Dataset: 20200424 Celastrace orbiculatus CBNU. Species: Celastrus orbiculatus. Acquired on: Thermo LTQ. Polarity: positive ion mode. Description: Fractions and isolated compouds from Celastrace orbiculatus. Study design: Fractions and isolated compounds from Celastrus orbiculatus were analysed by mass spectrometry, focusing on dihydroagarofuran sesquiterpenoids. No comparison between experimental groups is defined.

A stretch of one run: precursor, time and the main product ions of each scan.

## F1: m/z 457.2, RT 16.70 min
<peaks>
[157.0]=16
[163.0]=4
[173.0]=9
[175.1]=10
[187.1]=4
[197.2]=15
[205.0]=15
[215.1]=100
[217.1]=12
[233.1]=24
[275.1]=15
[279.1]=27
[293.2]=21
[335.0]=8
[337.3]=20
[339.1]=7
[397.2]=33
[415.2]=9
</peaks>

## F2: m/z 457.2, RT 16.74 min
<peaks>
[157.0]=14
[163.0]=4
[173.1]=9
[175.1]=12
[187.1]=6
[197.2]=14
[205.1]=13
[215.1]=100
[217.1]=10
[233.1]=26
[275.1]=16
[279.2]=30
[293.2]=24
[335.1]=6
[337.2]=21
[397.1]=35
[415.2]=13
</peaks>

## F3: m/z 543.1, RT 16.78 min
<peaks>
[175.0]=9
[215.1]=6
[217.0]=5
[233.2]=7
[235.2]=7
[275.2]=4
[293.2]=16
[327.3]=5
[335.2]=12
[367.2]=17
[395.3]=100
[465.2]=4
[483.3]=13
[525.4]=68
[526.4]=18
</peaks>

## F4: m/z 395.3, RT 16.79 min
<peaks>
[175.1]=30
[193.0]=6
[215.2]=8
[216.9]=9
[233.1]=30
[235.1]=57
[275.2]=22
[293.1]=100
[335.3]=17
[353.1]=7
</peaks>

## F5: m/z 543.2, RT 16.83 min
<peaks>
[175.1]=11
[215.1]=6
[217.0]=5
[233.2]=5
[235.1]=11
[275.2]=7
[293.1]=16
[335.2]=15
[367.2]=6
[394.7]=4
[395.3]=100
[465.2]=12
[483.2]=17
[525.3]=44
[526.5]=7
</peaks>

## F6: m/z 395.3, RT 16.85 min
<peaks>
[157.1]=5
[175.1]=30
[215.2]=8
[217.0]=11
[233.2]=25
[235.2]=58
[275.3]=29
[293.1]=100
[335.2]=41
[353.2]=10
</peaks>

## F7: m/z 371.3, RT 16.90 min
<peaks>
[133.0]=100
[177.0]=100
[195.1]=5
[221.2]=29
[239.2]=7
[265.1]=31
[283.2]=55
[309.3]=9
[327.2]=47
[353.2]=18
</peaks>

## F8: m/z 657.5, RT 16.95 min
<peaks>
[213.2]=5
[387.6]=4
[449.5]=5
[469.4]=11
[513.5]=7
[531.4]=5
[577.5]=5
[579.6]=5
[603.6]=8
[621.6]=13
[639.6]=100
</peaks>

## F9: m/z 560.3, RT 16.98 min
<peaks>
[171.0]=4
[215.1]=10
[275.1]=5
[293.1]=4
[335.1]=100
[377.0]=4
[394.5]=9
[395.1]=64
[483.3]=6
[542.9]=58
</peaks>

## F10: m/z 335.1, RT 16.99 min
<peaks>
[142.9]=6
[157.0]=79
[171.0]=68
[173.1]=5
[185.1]=13
[187.1]=11
[197.1]=8
[201.0]=6
[215.1]=100
[233.2]=37
[257.1]=8
[275.1]=35
[293.0]=44
</peaks>

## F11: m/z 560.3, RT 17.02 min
<peaks>
[215.1]=9
[275.1]=5
[293.1]=5
[335.1]=100
[377.1]=4
[395.0]=76
[483.2]=6
[542.2]=7
[543.1]=54
</peaks>

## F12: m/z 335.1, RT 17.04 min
<peaks>
[143.0]=9
[157.0]=74
[171.1]=59
[185.1]=10
[187.0]=14
[197.1]=10
[215.1]=100
[233.2]=36
[257.2]=10
[275.0]=32
[293.1]=46
</peaks>

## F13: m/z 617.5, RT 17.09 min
<peaks>
[211.2]=8
[221.1]=13
[235.0]=18
[247.1]=36
[255.2]=10
[265.1]=20
[279.2]=14
[291.3]=100
[299.2]=23
[309.3]=10
[317.3]=15
[335.2]=74
[359.3]=9
[403.4]=15
[485.4]=10
[491.4]=49
[529.5]=42
[573.6]=37
</peaks>

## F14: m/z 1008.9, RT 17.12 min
<peaks>
[331.3]=6
[431.4]=6
[443.4]=9
[449.3]=53
[513.3]=5
[515.3]=6
[531.5]=6
[577.5]=5
[595.5]=5
[603.5]=9
[621.6]=47
[639.5]=97
[657.5]=100
[727.7]=48
[923.2]=7
[923.8]=67
[941.7]=96
[959.7]=11
</peaks>

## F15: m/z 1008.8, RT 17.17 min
<peaks>
[429.4]=8
[431.4]=8
[443.5]=8
[449.3]=50
[497.4]=6
[515.4]=6
[531.4]=6
[577.6]=5
[595.6]=7
[603.6]=8
[621.5]=39
[639.5]=79
[657.6]=100
[727.6]=52
[905.7]=6
[923.8]=71
[941.7]=90
[959.7]=11
</peaks>

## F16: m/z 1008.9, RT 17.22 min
<peaks>
[425.4]=5
[429.5]=5
[431.3]=8
[443.5]=7
[449.4]=47
[513.5]=5
[515.4]=8
[531.4]=5
[595.6]=6
[603.6]=6
[621.6]=47
[639.6]=85
[657.5]=100
[727.7]=49
[905.6]=6
[923.7]=64
[941.7]=87
[959.7]=11
</peaks>

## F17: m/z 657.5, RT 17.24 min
<peaks>
[331.2]=4
[389.3]=6
[429.4]=6
[443.5]=18
[449.4]=10
[469.5]=11
[513.5]=6
[547.5]=6
[595.7]=4
[621.5]=16
[639.5]=100
</peaks>

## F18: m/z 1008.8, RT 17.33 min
<peaks>
[331.3]=5
[425.5]=5
[429.5]=7
[443.5]=7
[449.3]=52
[497.5]=4
[515.4]=10
[531.5]=6
[595.6]=5
[603.6]=7
[621.6]=45
[639.5]=94
[657.5]=100
[671.6]=5
[727.6]=51
[923.7]=74
[941.7]=91
[959.8]=11
</peaks>

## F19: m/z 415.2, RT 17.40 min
<peaks>
[175.1]=7
[215.1]=9
[233.1]=16
[293.1]=6
[355.2]=22
[397.2]=100
</peaks>

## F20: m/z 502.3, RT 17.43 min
<peaks>
[157.0]=5
[159.0]=18
[199.0]=12
[217.1]=21
[259.1]=30
[277.0]=31
[336.9]=88
[467.0]=5
[484.0]=11
[484.9]=100
</peaks>

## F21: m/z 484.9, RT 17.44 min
<peaks>
[159.1]=7
[165.0]=14
[235.3]=13
[291.4]=9
[359.3]=100
[423.3]=8
</peaks>

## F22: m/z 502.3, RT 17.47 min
<peaks>
[157.0]=5
[159.1]=21
[199.2]=16
[217.1]=26
[259.1]=33
[277.0]=39
[336.9]=98
[467.0]=4
[484.2]=20
[484.9]=100
</peaks>

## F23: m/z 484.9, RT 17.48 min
<peaks>
[157.1]=6
[159.0]=20
[161.3]=9
[163.3]=5
[177.0]=7
[198.9]=8
[217.2]=6
[221.4]=7
[271.3]=5
[273.2]=7
[291.1]=14
[315.1]=5
[359.3]=100
</peaks>

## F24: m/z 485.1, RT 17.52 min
<peaks>
[157.0]=20
[159.0]=50
[161.0]=12
[165.0]=6
[177.0]=6
[189.1]=5
[199.1]=37
[203.1]=12
[206.1]=5
[217.2]=69
[259.2]=73
[277.1]=51
[291.3]=24
[319.1]=6
[337.1]=40
[359.3]=100
[392.9]=6
[467.3]=13
</peaks>

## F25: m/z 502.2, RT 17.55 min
<peaks>
[157.1]=4
[159.0]=13
[199.1]=10
[217.1]=17
[259.1]=23
[277.0]=25
[336.4]=7
[337.1]=61
[467.0]=4
[483.8]=4
[485.0]=100
</peaks>

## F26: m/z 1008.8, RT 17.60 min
<peaks>
[331.3]=5
[425.4]=5
[429.4]=8
[431.4]=5
[443.5]=5
[449.3]=49
[515.3]=8
[531.3]=5
[595.5]=6
[603.6]=5
[621.6]=41
[639.5]=81
[657.6]=100
[671.6]=5
[727.6]=48
[923.7]=65
[941.7]=88
[959.7]=8
</peaks>

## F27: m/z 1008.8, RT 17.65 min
<peaks>
[429.3]=9
[431.5]=6
[443.4]=6
[449.3]=45
[513.4]=4
[515.4]=8
[531.3]=8
[533.4]=5
[595.6]=6
[603.7]=8
[621.6]=45
[639.6]=88
[657.5]=100
[727.7]=49
[923.8]=65
[941.2]=10
[941.8]=81
[959.9]=8
</peaks>

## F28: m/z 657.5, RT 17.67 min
<peaks>
[243.1]=4
[335.6]=6
[377.4]=4
[411.5]=10
[429.4]=12
[443.5]=7
[513.5]=9
[523.6]=4
[531.5]=5
[595.7]=6
[603.6]=4
[613.6]=12
[621.5]=21
[639.6]=100
</peaks>

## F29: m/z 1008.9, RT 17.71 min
<peaks>
[413.5]=5
[431.5]=7
[443.4]=7
[449.4]=43
[515.4]=10
[531.5]=5
[603.5]=7
[615.5]=5
[621.5]=42
[639.6]=84
[657.6]=100
[671.6]=5
[727.6]=44
[905.8]=5
[923.8]=69
[941.2]=8
[941.8]=70
[959.8]=11
</peaks>

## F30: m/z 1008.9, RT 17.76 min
<peaks>
[413.4]=5
[429.3]=5
[431.3]=6
[443.4]=8
[449.3]=54
[513.4]=5
[515.5]=10
[531.4]=7
[603.6]=6
[621.6]=50
[639.5]=92
[657.6]=100
[671.7]=6
[727.7]=49
[923.3]=9
[923.9]=64
[941.7]=89
[959.7]=12
</peaks>

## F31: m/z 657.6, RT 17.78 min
<peaks>
[425.5]=9
[443.6]=11
[449.4]=8
[451.3]=4
[469.4]=7
[621.6]=15
[639.5]=100
</peaks>

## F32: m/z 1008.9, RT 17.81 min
<peaks>
[331.3]=6
[429.5]=7
[431.5]=5
[443.3]=6
[449.3]=44
[515.3]=8
[531.3]=6
[595.6]=6
[603.6]=6
[621.6]=41
[639.5]=89
[657.6]=100
[727.6]=49
[745.6]=5
[923.8]=76
[941.1]=6
[941.8]=87
[959.8]=10
</peaks>

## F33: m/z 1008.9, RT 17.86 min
<peaks>
[425.4]=5
[429.4]=7
[431.4]=8
[443.4]=9
[449.3]=52
[497.4]=5
[515.4]=9
[531.4]=6
[595.6]=5
[603.6]=6
[621.6]=45
[639.5]=86
[657.6]=95
[727.6]=48
[745.7]=5
[923.7]=66
[941.7]=100
[959.7]=10
</peaks>

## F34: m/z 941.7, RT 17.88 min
<peaks>
[301.3]=4
[425.4]=12
[515.4]=5
[621.6]=18
[639.6]=18
[657.6]=8
[710.1]=4
[727.7]=34
[923.8]=100
</peaks>

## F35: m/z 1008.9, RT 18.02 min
<peaks>
[331.3]=5
[425.4]=5
[429.5]=5
[431.3]=7
[443.4]=9
[449.4]=43
[513.4]=6
[515.4]=8
[531.5]=8
[595.6]=6
[603.6]=6
[621.6]=49
[639.6]=87
[657.5]=96
[727.6]=49
[923.7]=67
[941.7]=100
[959.8]=10
</peaks>

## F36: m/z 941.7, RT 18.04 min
<peaks>
[429.2]=6
[455.5]=5
[515.5]=6
[621.6]=13
[639.7]=14
[657.7]=8
[727.7]=36
[923.8]=100
</peaks>

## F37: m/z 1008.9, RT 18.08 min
<peaks>
[331.4]=6
[429.5]=7
[431.4]=6
[443.4]=10
[449.3]=51
[497.4]=5
[515.3]=7
[531.4]=6
[603.5]=8
[615.2]=5
[621.6]=48
[639.6]=90
[657.5]=100
[671.6]=6
[727.7]=52
[923.9]=69
[941.7]=99
[959.7]=9
</peaks>

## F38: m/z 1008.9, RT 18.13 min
<peaks>
[425.4]=5
[429.4]=6
[431.4]=6
[443.4]=7
[449.4]=45
[515.4]=7
[531.5]=6
[595.6]=5
[603.6]=6
[621.5]=41
[639.5]=87
[657.5]=100
[671.6]=5
[727.7]=50
[923.2]=5
[923.8]=63
[941.7]=91
[959.6]=9
</peaks>

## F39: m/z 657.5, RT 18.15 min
<peaks>
[301.4]=4
[331.2]=7
[387.4]=4
[413.3]=5
[425.5]=11
[429.4]=5
[443.4]=6
[449.4]=10
[451.5]=7
[491.3]=4
[513.4]=7
[565.5]=5
[595.6]=5
[613.4]=9
[621.7]=9
[639.6]=100
</peaks>

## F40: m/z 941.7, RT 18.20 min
<peaks>
[425.5]=6
[443.5]=5
[497.5]=10
[621.6]=5
[639.6]=18
[657.6]=7
[727.6]=30
[923.8]=100
</peaks>

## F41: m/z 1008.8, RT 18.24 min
<peaks>
[425.5]=6
[429.4]=5
[431.4]=6
[443.5]=8
[449.4]=50
[497.5]=5
[515.4]=6
[531.4]=7
[603.6]=7
[621.5]=45
[639.5]=84
[657.6]=100
[671.6]=6
[727.7]=49
[745.6]=5
[923.7]=65
[941.8]=100
[959.9]=8
</peaks>

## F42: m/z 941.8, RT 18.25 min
<peaks>
[317.3]=4
[443.5]=4
[455.6]=4
[621.6]=5
[639.6]=21
[657.7]=6
[727.7]=27
[923.8]=100
</peaks>

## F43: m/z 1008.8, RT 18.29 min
<peaks>
[331.3]=5
[425.4]=5
[429.5]=7
[431.5]=6
[443.4]=9
[449.4]=47
[515.4]=8
[531.4]=8
[595.6]=5
[603.6]=6
[621.5]=44
[639.5]=93
[657.6]=100
[671.6]=5
[727.6]=50
[923.7]=67
[941.8]=82
[959.8]=8
</peaks>

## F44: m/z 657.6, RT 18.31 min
<peaks>
[247.3]=4
[411.4]=4
[429.4]=11
[443.5]=8
[449.4]=12
[513.7]=6
[595.6]=5
[603.6]=6
[613.5]=7
[621.7]=18
[639.5]=100
</peaks>

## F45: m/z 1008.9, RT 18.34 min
<peaks>
[425.4]=4
[429.5]=5
[431.4]=6
[443.5]=8
[449.3]=55
[515.5]=9
[531.5]=5
[595.6]=5
[603.5]=8
[621.6]=44
[639.6]=94
[657.6]=100
[727.7]=44
[905.8]=5
[923.8]=79
[941.7]=94
[959.8]=9
</peaks>

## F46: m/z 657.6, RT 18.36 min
<peaks>
[235.1]=5
[291.3]=5
[425.5]=5
[433.5]=5
[443.5]=11
[449.4]=6
[455.6]=5
[469.4]=4
[487.6]=7
[577.6]=7
[595.4]=6
[603.4]=8
[613.8]=10
[621.5]=25
[639.6]=100
</peaks>

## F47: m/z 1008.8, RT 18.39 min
<peaks>
[405.4]=4
[425.4]=5
[429.5]=10
[431.4]=7
[443.5]=6
[449.3]=44
[515.4]=7
[531.4]=7
[595.5]=5
[603.5]=7
[615.4]=5
[621.5]=39
[639.5]=94
[657.6]=100
[727.7]=51
[923.8]=68
[941.7]=93
[959.8]=9
</peaks>

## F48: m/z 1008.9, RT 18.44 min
<peaks>
[425.5]=5
[429.4]=7
[431.5]=6
[443.4]=9
[449.4]=52
[497.4]=5
[515.5]=9
[531.4]=6
[595.6]=5
[603.5]=7
[621.5]=47
[639.6]=95
[657.5]=100
[727.6]=51
[745.7]=5
[923.8]=68
[941.8]=95
[959.8]=11
</peaks>

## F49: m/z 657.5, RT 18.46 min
<peaks>
[273.5]=4
[279.3]=5
[325.5]=6
[425.5]=5
[429.4]=14
[433.2]=4
[443.5]=4
[449.5]=11
[469.5]=7
[513.6]=6
[523.5]=5
[531.4]=4
[565.5]=16
[577.8]=9
[595.5]=10
[613.7]=9
[621.5]=28
[639.7]=100
</peaks>

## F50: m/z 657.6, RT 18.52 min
<peaks>
[313.4]=4
[325.4]=4
[389.4]=7
[409.4]=5
[425.4]=7
[429.5]=7
[443.6]=5
[449.5]=8
[565.5]=8
[595.6]=12
[603.6]=5
[613.7]=12
[621.5]=13
[639.6]=100
</peaks>

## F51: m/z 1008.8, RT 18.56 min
<peaks>
[331.2]=5
[425.4]=5
[429.3]=7
[431.4]=4
[443.5]=8
[449.3]=47
[515.5]=5
[531.4]=5
[595.5]=6
[603.6]=7
[621.5]=38
[639.5]=77
[657.5]=100
[671.5]=4
[727.7]=45
[923.8]=67
[941.7]=96
[959.7]=9
</peaks>

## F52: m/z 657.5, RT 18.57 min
<peaks>
[389.3]=5
[409.4]=4
[425.4]=6
[429.5]=6
[443.5]=10
[449.3]=8
[469.5]=10
[577.6]=5
[595.7]=10
[603.3]=7
[613.7]=5
[621.6]=23
[639.6]=100
</peaks>

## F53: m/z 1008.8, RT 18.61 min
<peaks>
[331.3]=5
[413.4]=4
[429.4]=6
[431.4]=7
[443.4]=8
[449.4]=48
[515.5]=7
[595.5]=6
[603.6]=8
[621.6]=47
[639.5]=81
[657.6]=100
[671.7]=5
[727.6]=46
[923.7]=67
[941.2]=8
[941.8]=74
[959.8]=11
</peaks>

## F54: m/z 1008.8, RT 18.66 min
<peaks>
[429.4]=10
[431.4]=7
[443.4]=7
[449.4]=53
[513.5]=5
[515.5]=8
[531.4]=7
[595.5]=7
[603.7]=6
[621.6]=43
[639.6]=93
[657.5]=99
[727.6]=55
[923.7]=69
[941.7]=100
[959.8]=12
</peaks>

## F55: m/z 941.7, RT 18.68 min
<peaks>
[621.5]=19
[639.6]=30
[657.6]=8
[727.1]=4
[727.7]=53
[905.9]=4
[923.3]=8
[923.9]=100
</peaks>

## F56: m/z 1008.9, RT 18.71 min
<peaks>
[387.5]=5
[425.5]=6
[429.5]=9
[431.4]=5
[443.5]=6
[449.4]=53
[515.5]=9
[531.5]=5
[577.6]=4
[603.6]=8
[621.5]=43
[639.6]=87
[657.6]=100
[727.6]=55
[745.6]=5
[923.7]=68
[941.8]=85
[959.9]=7
</peaks>

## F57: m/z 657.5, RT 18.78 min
<peaks>
[389.4]=5
[425.3]=6
[429.3]=4
[443.3]=12
[449.5]=8
[531.1]=4
[595.3]=4
[603.6]=7
[613.7]=8
[621.6]=10
[639.6]=100
</peaks>

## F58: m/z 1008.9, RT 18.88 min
<peaks>
[425.4]=4
[429.4]=5
[431.4]=4
[443.4]=6
[449.3]=49
[513.4]=5
[515.4]=7
[531.4]=7
[595.6]=5
[603.6]=5
[615.6]=5
[621.6]=44
[639.5]=88
[657.6]=100
[727.7]=51
[923.7]=65
[941.7]=89
[959.8]=10
</peaks>

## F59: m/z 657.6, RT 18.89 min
<peaks>
[241.1]=5
[425.4]=7
[429.5]=9
[449.5]=15
[477.4]=7
[513.7]=5
[595.7]=8
[603.5]=5
[621.7]=11
[639.6]=100
</peaks>

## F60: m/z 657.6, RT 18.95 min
<peaks>
[387.4]=7
[429.5]=6
[449.4]=12
[577.6]=5
[585.6]=5
[621.5]=17
[639.6]=100
</peaks>

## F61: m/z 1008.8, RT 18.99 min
<peaks>
[389.4]=4
[413.4]=4
[429.4]=8
[431.4]=6
[443.5]=8
[449.3]=46
[515.4]=10
[531.4]=7
[595.6]=5
[603.6]=6
[621.5]=45
[639.6]=96
[657.5]=100
[671.6]=4
[727.7]=55
[923.7]=76
[941.7]=98
[959.8]=13
</peaks>

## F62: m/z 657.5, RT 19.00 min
<peaks>
[267.2]=5
[307.4]=5
[321.7]=4
[329.3]=7
[425.4]=16
[429.5]=6
[443.6]=10
[449.5]=7
[469.6]=7
[487.4]=4
[513.4]=9
[603.4]=4
[613.8]=8
[621.6]=23
[639.6]=100
</peaks>

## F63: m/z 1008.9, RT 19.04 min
<peaks>
[429.3]=6
[431.4]=7
[443.3]=10
[449.4]=45
[451.4]=4
[515.5]=6
[531.4]=5
[577.5]=4
[595.6]=4
[603.5]=4
[621.6]=39
[639.6]=77
[657.5]=100
[727.6]=45
[923.7]=63
[941.8]=86
[959.8]=10
</peaks>

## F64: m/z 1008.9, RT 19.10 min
<peaks>
[331.2]=6
[425.4]=6
[431.4]=5
[443.5]=6
[449.4]=50
[513.4]=6
[515.3]=10
[531.3]=8
[595.6]=6
[603.6]=7
[621.6]=46
[639.5]=100
[657.6]=98
[727.7]=54
[923.8]=72
[941.7]=100
[959.8]=11
</peaks>

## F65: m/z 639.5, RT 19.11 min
<peaks>
[371.3]=7
[403.5]=8
[411.3]=5
[425.4]=9
[449.5]=5
[451.5]=8
[469.6]=10
[483.7]=6
[487.6]=5
[495.4]=5
[513.4]=6
[555.7]=5
[559.5]=6
[577.7]=9
[585.5]=8
[595.7]=16
[603.7]=19
[621.6]=100
</peaks>

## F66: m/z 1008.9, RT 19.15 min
<peaks>
[331.2]=4
[389.4]=5
[425.5]=4
[431.4]=5
[443.4]=8
[449.3]=48
[497.4]=4
[515.4]=7
[531.4]=7
[595.6]=7
[603.6]=6
[621.5]=48
[639.6]=76
[657.5]=100
[727.7]=48
[923.8]=78
[941.8]=98
[959.8]=8
</peaks>

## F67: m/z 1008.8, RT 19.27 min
<peaks>
[429.5]=7
[431.5]=8
[443.4]=5
[449.4]=52
[513.5]=6
[515.4]=10
[531.5]=5
[533.3]=6
[595.6]=7
[603.6]=8
[621.6]=45
[639.5]=93
[657.6]=100
[671.6]=5
[727.7]=53
[923.7]=73
[941.8]=91
[959.8]=12
</peaks>

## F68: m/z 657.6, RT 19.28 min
<peaks>
[371.5]=4
[389.1]=5
[425.4]=7
[429.4]=12
[443.6]=8
[449.4]=14
[451.6]=4
[497.3]=5
[513.5]=6
[531.6]=5
[595.6]=7
[603.6]=7
[613.7]=13
[621.6]=20
[639.5]=100
</peaks>

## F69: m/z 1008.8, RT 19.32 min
<peaks>
[413.4]=4
[431.3]=7
[443.4]=5
[449.4]=50
[513.4]=5
[515.4]=10
[531.4]=9
[595.7]=7
[603.6]=6
[615.4]=5
[621.6]=41
[639.5]=89
[657.6]=100
[727.7]=44
[745.6]=6
[923.7]=71
[941.8]=90
[959.8]=12
</peaks>

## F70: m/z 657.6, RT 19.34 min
<peaks>
[299.3]=8
[315.4]=5
[331.1]=5
[411.7]=7
[429.3]=5
[443.5]=13
[449.3]=8
[451.5]=9
[469.5]=5
[513.3]=18
[531.6]=7
[565.7]=4
[575.6]=5
[595.8]=8
[603.6]=11
[613.5]=15
[621.5]=10
[639.6]=100
</peaks>

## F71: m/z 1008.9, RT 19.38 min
<peaks>
[413.3]=4
[425.5]=5
[431.4]=5
[443.4]=6
[449.3]=46
[515.3]=9
[531.4]=7
[595.6]=5
[603.6]=8
[621.6]=43
[639.6]=81
[657.5]=100
[727.6]=47
[905.9]=7
[923.7]=73
[941.8]=87
[959.8]=11
</peaks>

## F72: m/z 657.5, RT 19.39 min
<peaks>
[313.3]=5
[329.4]=4
[331.4]=4
[393.3]=4
[425.5]=10
[429.3]=5
[437.3]=5
[443.5]=6
[449.5]=6
[543.4]=12
[577.7]=5
[595.5]=5
[621.6]=16
[639.6]=100
</peaks>

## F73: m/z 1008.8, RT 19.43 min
<peaks>
[389.4]=5
[425.4]=6
[429.4]=8
[431.4]=8
[443.4]=9
[449.4]=44
[515.4]=9
[531.5]=7
[595.6]=7
[603.5]=8
[621.6]=51
[639.6]=91
[657.5]=100
[727.6]=47
[923.8]=80
[941.2]=11
[941.8]=84
[959.7]=12
</peaks>

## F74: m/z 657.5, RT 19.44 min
<peaks>
[275.1]=5
[389.5]=6
[429.2]=5
[443.3]=4
[449.3]=13
[469.5]=11
[487.5]=4
[531.7]=5
[577.5]=4
[595.6]=5
[613.7]=4
[621.5]=24
[639.6]=100
</peaks>
